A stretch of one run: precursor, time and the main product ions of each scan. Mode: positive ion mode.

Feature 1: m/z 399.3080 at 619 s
33-100%: 396.422 399.308. 8-33%: 172.170 397.423. 0-8%: 163.076 173.174 200.198 396.363 397.297.

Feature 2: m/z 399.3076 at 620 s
33-100%: 396.420 397.424 399.309. 8-33%: 172.170. 0-8%: 144.136 200.199 284.297 396.332 397.295.

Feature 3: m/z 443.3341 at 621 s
33-100%: 443.334. 8-33%: 179.069 259.033 333.113 389.168. 0-8%: 105.032 139.074 189.006 287.097 315.101.

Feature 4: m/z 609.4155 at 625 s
33-100%: 609.414. 8-33%: 447.293. 0-8%: 174.072 203.091 232.113 233.114 249.061 261.134 313.199 389.249 409.266 467.307 505.335 563.373.

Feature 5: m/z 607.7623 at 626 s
33-100%: 117.093 174.071 175.132 203.093 232.113 261.135 389.253 438.289 447.292 505.331 563.379. 8-33%: 380.245 438.788 467.304.

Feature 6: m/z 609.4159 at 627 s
33-100%: 609.414. 8-33%: 447.293 505.337. 0-8%: 117.091 174.072 203.092 232.114 249.062 261.134 365.146 389.250 409.267 438.288 563.378.

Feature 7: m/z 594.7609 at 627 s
33-100%: 87.045 108.086 115.074 117.091 137.106 157.122 166.128 175.133 447.294 505.334. 8-33%: 99.080 233.174 389.251 563.373.

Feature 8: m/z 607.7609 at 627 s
33-100%: 117.091 155.078 174.071 203.092 232.114 249.063 261.134 389.250 447.293 505.333 563.380. 8-33%: 175.069 365.144 380.242.

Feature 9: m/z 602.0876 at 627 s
33-100%: 117.091 175.133 331.210 351.225 371.241 380.248 389.250 409.265 409.768 438.289 447.294 467.311 505.336 563.379.

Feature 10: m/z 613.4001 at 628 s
33-100%: 609.751 610.083 610.418. 8-33%: 174.072 203.094 209.033 232.113 247.047 249.062 307.105 365.148 481.230 563.376 610.752.

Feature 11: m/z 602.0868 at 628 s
33-100%: 117.091 351.226 380.246 389.251 409.266 438.289 447.292 467.311 505.334 563.376. 8-33%: 331.208 371.240 438.789 496.334.

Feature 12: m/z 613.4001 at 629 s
33-100%: 609.748 610.084 610.418. 8-33%: 174.071 203.095 209.032 232.114 247.045 249.061 307.104 365.146 481.228 505.334 610.752.

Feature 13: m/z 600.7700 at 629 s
33-100%: 117.091 175.133 233.174 331.207 380.246 389.250 409.265 438.288 438.787 447.293 467.309 496.331 505.335 563.373.

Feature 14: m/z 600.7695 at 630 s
33-100%: 117.091 175.133 380.246 380.748 389.252 409.268 438.288 438.789 447.292 467.310 496.331 505.337 563.378. 8-33%: 525.351.

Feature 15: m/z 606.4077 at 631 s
33-100%: 117.090 174.072 203.092 232.113 331.208 380.248 389.250 409.268 409.769 438.285 447.292 467.311 505.334 563.377.

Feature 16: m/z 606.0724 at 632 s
33-100%: 117.091 174.072 175.133 203.093 232.113 313.199 380.246 389.250 409.268 438.288 447.295 467.309 505.332 563.378.

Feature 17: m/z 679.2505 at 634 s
33-100%: 337.104 365.136. 8-33%: 338.110 366.139. 0-8%: 367.142.

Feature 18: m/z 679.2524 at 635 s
33-100%: 337.104 365.136. 8-33%: 338.109 366.139. 0-8%: 367.138.

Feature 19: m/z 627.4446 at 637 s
33-100%: 117.091 174.071 175.134 232.113 380.245 389.251 409.266 438.288 447.292 496.331 505.334 563.373 621.410 624.038.

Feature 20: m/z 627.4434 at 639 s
33-100%: 117.091 174.073 175.133 232.113 389.251 409.268 438.289 438.791 447.291 467.308 505.335 563.377 621.419 624.035.

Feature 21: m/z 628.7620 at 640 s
33-100%: 628.762. 8-33%: 389.252 447.291 505.334 563.378 621.417. 0-8%: 117.092 174.071 175.133 203.092 313.199 409.264 438.289 467.307.

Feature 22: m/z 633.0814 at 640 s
33-100%: 629.432 629.764 630.097. 8-33%: 174.071 203.091 209.031 232.113 249.062 307.102 365.148 447.295 563.374 621.422 629.096.

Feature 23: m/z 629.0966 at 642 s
33-100%: 629.097. 8-33%: 389.251 447.294 505.336. 0-8%: 117.091 174.072 175.133 203.092 380.248 409.268 438.290 467.308 563.377 621.421.

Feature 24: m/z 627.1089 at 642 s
33-100%: 117.091 175.132 203.093 232.114 380.247 389.251 409.267 438.290 447.292 467.309 496.331 505.335 563.377 621.417.

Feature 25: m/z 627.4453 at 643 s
33-100%: 117.091 174.072 175.132 203.092 232.115 380.248 389.250 409.267 438.289 447.292 467.307 505.335 563.377 621.418.

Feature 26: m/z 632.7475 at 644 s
33-100%: 629.096 629.431 629.766. 8-33%: 174.072 203.092 232.113 249.062 307.103 621.418 630.100. 0-8%: 365.144 423.188 505.337 563.374.

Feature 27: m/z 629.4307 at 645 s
33-100%: 629.430. 8-33%: 389.251 409.266 438.285 447.292 467.308 496.332 505.335 563.376 621.420. 0-8%: 117.091 174.071 175.132 380.246.

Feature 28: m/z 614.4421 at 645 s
33-100%: 87.045 99.080 108.086 117.091 137.107 157.121 175.132 233.174 389.254 447.292 505.338 563.376. 8-33%: 115.075 166.126.

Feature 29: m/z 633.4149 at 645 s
33-100%: 174.072 175.070 203.092 232.112 247.047 249.060 251.058 307.101 423.186 505.329 563.376 621.419 629.767 630.097.

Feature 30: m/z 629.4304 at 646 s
33-100%: 629.431. 8-33%: 117.091 389.250 409.266 447.293 505.333 563.375 621.418. 0-8%: 175.132 313.199 380.246 438.290 467.308 496.331.

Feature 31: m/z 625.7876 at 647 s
33-100%: 622.029 623.031. 8-33%: 117.090 175.133 380.247 389.249 409.268 438.289 447.293 467.309 505.335 563.377 621.417 624.033.

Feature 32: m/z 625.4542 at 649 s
33-100%: 622.029. 8-33%: 540.006 623.032. 0-8%: 389.251 447.293 621.418.

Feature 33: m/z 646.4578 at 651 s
33-100%: 117.091 232.113 337.105 380.243 389.251 409.269 438.284 447.296 505.336 563.373 621.418. 8-33%: 175.132 233.173 503.321.

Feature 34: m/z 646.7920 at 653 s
33-100%: 117.091 175.134 337.104 389.249 409.269 438.288 447.291 505.335 563.375 621.418. 8-33%: 115.075 186.123 380.244 467.311.

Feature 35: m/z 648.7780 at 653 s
33-100%: 337.103 648.779. 8-33%: 117.091 175.135 380.245 389.251 409.267 438.286 447.293 467.309 496.327 505.333 563.375 621.419.

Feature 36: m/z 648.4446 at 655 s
33-100%: 648.443. 8-33%: 337.105 447.292 505.335 563.376 621.421. 0-8%: 117.091 186.124 380.245 389.251 409.266 438.287 467.309 496.330.

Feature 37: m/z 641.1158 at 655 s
33-100%: 115.074 117.091 175.132 380.246 389.251 409.269 438.288 438.790 447.292 467.310 496.331 505.335 563.376 621.418.

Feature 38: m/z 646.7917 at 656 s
33-100%: 117.090 175.132 337.103 380.247 389.250 409.267 438.289 447.293 467.307 496.330 505.335 563.377 621.420. 8-33%: 496.835.

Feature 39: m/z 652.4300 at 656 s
33-100%: 337.104 648.778 649.113 649.447. 8-33%: 174.071 203.093 232.113 249.063 307.105 338.108 505.333 621.417 648.444 649.781.

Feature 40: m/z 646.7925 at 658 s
33-100%: 117.091 175.132 313.201 380.248 389.253 409.268 438.287 447.292 467.310 505.336 563.377 621.419. 8-33%: 351.227 496.332.

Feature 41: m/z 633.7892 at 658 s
33-100%: 87.044 99.081 108.086 117.091 137.106 157.122 166.128 175.133 447.293 505.336. 8-33%: 115.076 233.174 389.250 563.377.

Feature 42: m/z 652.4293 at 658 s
33-100%: 337.105 648.777 649.113 649.446. 8-33%: 174.073 203.094 232.114 261.135 481.229 505.335 563.375 621.421 648.443 649.778.

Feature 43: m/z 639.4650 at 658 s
33-100%: 117.090 175.132 380.249 389.249 409.269 438.289 447.292 467.309 496.330 505.333 563.376 621.415. 8-33%: 313.198 438.788.

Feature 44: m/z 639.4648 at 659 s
33-100%: 117.091 175.133 233.174 380.247 389.252 409.267 438.289 447.293 467.312 467.815 496.331 505.335 563.377 621.418.

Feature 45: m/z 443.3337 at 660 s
33-100%: 443.335. 8-33%: 315.101 389.172. 0-8%: 179.069 259.035 371.158 441.322.

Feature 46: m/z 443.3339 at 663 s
33-100%: 443.334. 8-33%: 179.067 259.033 389.170. 0-8%: 133.978 189.001 315.093 333.106 343.161 371.157.

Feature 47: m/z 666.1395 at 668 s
33-100%: 117.091 175.132 351.223 380.246 389.252 409.267 438.291 445.277 447.295 467.313 496.334 505.334 563.377 621.416.

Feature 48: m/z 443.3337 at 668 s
33-100%: 443.335. 8-33%: 179.066 259.036 315.094 389.171. 0-8%: 189.001 191.000 333.107 390.168 441.322.

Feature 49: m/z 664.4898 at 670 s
33-100%: 117.091 175.133 186.123 380.247 389.250 409.267 438.288 447.294 467.309 467.812 496.330 505.336 563.375 621.418.

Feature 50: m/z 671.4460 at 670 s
33-100%: 667.790 668.126 668.461. 8-33%: 174.071 668.794. 0-8%: 203.093 232.112 249.061 307.106 563.371 621.420 655.352 667.456 669.128.

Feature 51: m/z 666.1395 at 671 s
33-100%: 117.091 175.133 233.175 313.198 389.250 409.266 438.287 447.292 467.310 496.329 505.335 525.353 563.377 621.420.

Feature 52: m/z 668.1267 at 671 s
33-100%: 668.126. 8-33%: 117.091 380.247 389.250 409.269 438.288 447.294 467.309 496.331 505.334 525.352 563.378 621.419. 0-8%: 351.226.

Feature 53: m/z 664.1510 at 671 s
33-100%: 117.091 175.134 313.198 380.248 389.250 409.268 438.288 447.292 467.310 496.328 505.335 563.378 621.418. 8-33%: 409.767.

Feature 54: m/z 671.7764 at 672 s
33-100%: 668.126 668.462 668.793. 8-33%: 174.072 203.093 209.033 232.113 249.063 365.146 621.413 667.796 669.134. 0-8%: 481.232 563.379.

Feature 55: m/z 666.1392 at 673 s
33-100%: 117.091 175.132 313.199 380.246 389.250 409.268 438.288 438.791 447.292 467.310 496.330 505.333 563.377 621.419.

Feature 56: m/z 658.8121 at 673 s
33-100%: 117.090 175.132 233.175 351.225 380.249 389.252 409.268 438.288 447.293 467.308 496.329 505.333 563.376 621.420.

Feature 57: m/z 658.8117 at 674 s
33-100%: 117.091 175.133 380.246 389.251 409.266 438.287 438.791 447.293 467.308 467.810 496.328 505.335 563.379 621.412.

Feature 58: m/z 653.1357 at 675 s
33-100%: 337.104. 8-33%: 87.045 99.080 108.087 115.075 117.091 137.106 157.123 166.127 175.133 338.108 389.250 447.293 505.335.

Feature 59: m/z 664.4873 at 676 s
33-100%: 117.091 175.132 313.198 380.247 389.251 409.268 438.289 438.790 447.293 467.312 496.332 505.335 563.378 621.419.

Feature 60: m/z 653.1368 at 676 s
33-100%: 337.104. 8-33%: 87.044 108.085 115.075 117.090 137.107 157.122 166.128 175.132 233.177 338.108 389.251 447.292 505.336.

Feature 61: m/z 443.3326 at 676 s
33-100%: 443.333. 8-33%: 179.069 333.104 389.170. 0-8%: 259.034 315.099 343.168 371.160 441.319.

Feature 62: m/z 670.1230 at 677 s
33-100%: 667.456 667.791 668.125. 8-33%: 668.461.

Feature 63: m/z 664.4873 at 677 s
33-100%: 117.091 175.132 233.176 380.246 389.250 409.267 409.769 438.288 447.292 467.309 496.331 505.334 563.377 621.420.

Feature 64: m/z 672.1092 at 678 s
33-100%: 668.460 668.792. 8-33%: 117.091 174.073 203.093 232.114 249.062 261.134 365.143 563.376 597.316 621.416 668.125 669.132.

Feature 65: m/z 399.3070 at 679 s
33-100%: 399.307. 8-33%: 352.675. 0-8%: 115.962 116.972 147.115 191.143 208.039 246.087 248.074 264.099 271.107 329.045 353.182 353.674.

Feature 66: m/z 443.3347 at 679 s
33-100%: 352.678 353.182 353.678 443.333. 8-33%: 315.099 354.180 354.678 389.170. 0-8%: 147.117 179.069 248.069 259.033 264.101 403.199.

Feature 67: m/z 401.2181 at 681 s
33-100%: 352.679 399.308. 8-33%: 353.182 353.677. 0-8%: 115.965 117.961 147.119 191.145 248.071 264.104 317.129 344.664 354.177 373.194.

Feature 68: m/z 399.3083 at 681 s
33-100%: 399.309. 8-33%: 352.679. 0-8%: 248.068 264.103 353.180 397.289.

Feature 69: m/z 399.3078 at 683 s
33-100%: 399.308. 8-33%: 352.677. 0-8%: 115.965 133.977 191.143 264.105 353.178 353.674.

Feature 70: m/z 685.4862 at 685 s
33-100%: 117.090 175.133 389.252 409.269 438.287 447.294 467.310 467.816 505.336 525.350 554.371 563.378 621.420 679.460.

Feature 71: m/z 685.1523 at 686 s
33-100%: 117.092 175.134 380.247 389.253 409.267 438.292 438.789 447.291 467.310 496.335 505.334 563.376 621.420 679.458.

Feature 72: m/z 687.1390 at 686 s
33-100%: 687.141. 8-33%: 438.291 447.293 467.310 505.336 563.379 621.417 679.460. 0-8%: 117.090 175.133 389.249 409.268 496.330 525.354.

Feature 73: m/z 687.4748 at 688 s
33-100%: 687.474. 8-33%: 117.090 380.245 389.251 409.265 438.289 447.295 467.311 496.332 505.335 525.351 563.375 621.422 679.460.

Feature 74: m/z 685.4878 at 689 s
33-100%: 117.091 175.134 380.249 389.251 409.268 438.287 447.293 467.310 496.330 505.334 525.353 563.377 621.419 679.462.

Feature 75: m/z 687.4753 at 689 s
33-100%: 687.475. 8-33%: 380.247 389.250 409.267 438.287 447.293 467.309 496.330 505.334 525.351 563.378 621.420 679.460. 0-8%: 117.090.

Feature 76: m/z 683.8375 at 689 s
33-100%: 117.091 175.133 186.124 380.247 389.250 409.268 438.290 447.293 467.312 496.332 505.334 563.377 621.419 679.459.

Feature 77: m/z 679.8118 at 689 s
33-100%: 337.105 365.136. 8-33%: 117.092 175.133 366.139 389.249 409.268 438.288 447.293 467.308 496.331 505.333 563.379 621.420.

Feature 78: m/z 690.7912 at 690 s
33-100%: 687.140 687.474 687.808. 8-33%: 686.807 688.141. 0-8%: 174.071 249.064 447.292 679.459 688.471.

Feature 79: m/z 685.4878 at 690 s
33-100%: 117.091 175.134 380.246 389.251 409.267 438.289 438.790 447.293 467.310 496.329 505.336 563.377 621.418 679.462.

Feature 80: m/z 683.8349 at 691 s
33-100%: 117.091 175.133 380.247 389.251 409.268 438.288 447.293 467.311 496.331 505.335 525.352 563.378 621.419 679.463.

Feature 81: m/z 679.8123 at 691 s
33-100%: 117.090 175.133 337.104 365.137 409.269 447.293 505.334 621.419. 8-33%: 366.138 380.247 389.252 438.289 467.313 563.377.

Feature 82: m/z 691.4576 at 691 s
33-100%: 679.461 687.808 688.142. 8-33%: 155.080 174.072 203.093 249.060 261.133 307.103 365.148 481.232 621.421 687.471 688.474.

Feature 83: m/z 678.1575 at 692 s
33-100%: 337.102 365.136. 8-33%: 117.091 157.121 175.132 366.140 389.251 409.269 438.288 447.293 467.311 505.333 563.375 621.417.

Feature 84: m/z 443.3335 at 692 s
33-100%: 443.333. 8-33%: 179.070 259.034 315.096 389.171. 0-8%: 177.029 333.103 343.168 441.319.

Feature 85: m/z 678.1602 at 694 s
33-100%: 337.105 365.135 447.291. 8-33%: 117.091 175.134 366.137 389.250 409.267 438.288 467.309 496.331 505.334 563.378 621.421.

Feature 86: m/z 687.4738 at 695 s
33-100%: 687.474. 8-33%: 117.091 380.245 389.252 409.267 438.289 447.293 467.310 496.331 505.335 563.376 621.419 679.461. 0-8%: 467.810.

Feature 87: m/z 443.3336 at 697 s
33-100%: 443.333. 8-33%: 179.068 259.033 315.094 389.166. 0-8%: 177.029 183.031 333.106 343.166 441.316.

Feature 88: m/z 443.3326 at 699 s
33-100%: 443.336. 8-33%: 179.069 259.035 315.096 333.108 389.170. 0-8%: 177.025 390.169 441.328.

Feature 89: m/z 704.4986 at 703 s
33-100%: 365.136. 8-33%: 117.091 366.139 380.242 389.249 409.269 438.286 447.295 467.310 467.812 496.333 505.333 621.412 679.464.

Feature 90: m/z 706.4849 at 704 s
33-100%: 365.135 706.486. 8-33%: 175.131 366.139 380.247 389.248 409.268 438.286 447.293 496.328 505.336 563.375. 0-8%: 438.789 467.310.

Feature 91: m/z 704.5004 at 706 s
33-100%: 175.134 365.136 438.289 505.336 563.374 621.416 679.460. 8-33%: 117.091 380.245 389.249 409.269 447.291 467.309 496.333.

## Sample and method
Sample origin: Homo sapiens
Instrument: maXis
Preparation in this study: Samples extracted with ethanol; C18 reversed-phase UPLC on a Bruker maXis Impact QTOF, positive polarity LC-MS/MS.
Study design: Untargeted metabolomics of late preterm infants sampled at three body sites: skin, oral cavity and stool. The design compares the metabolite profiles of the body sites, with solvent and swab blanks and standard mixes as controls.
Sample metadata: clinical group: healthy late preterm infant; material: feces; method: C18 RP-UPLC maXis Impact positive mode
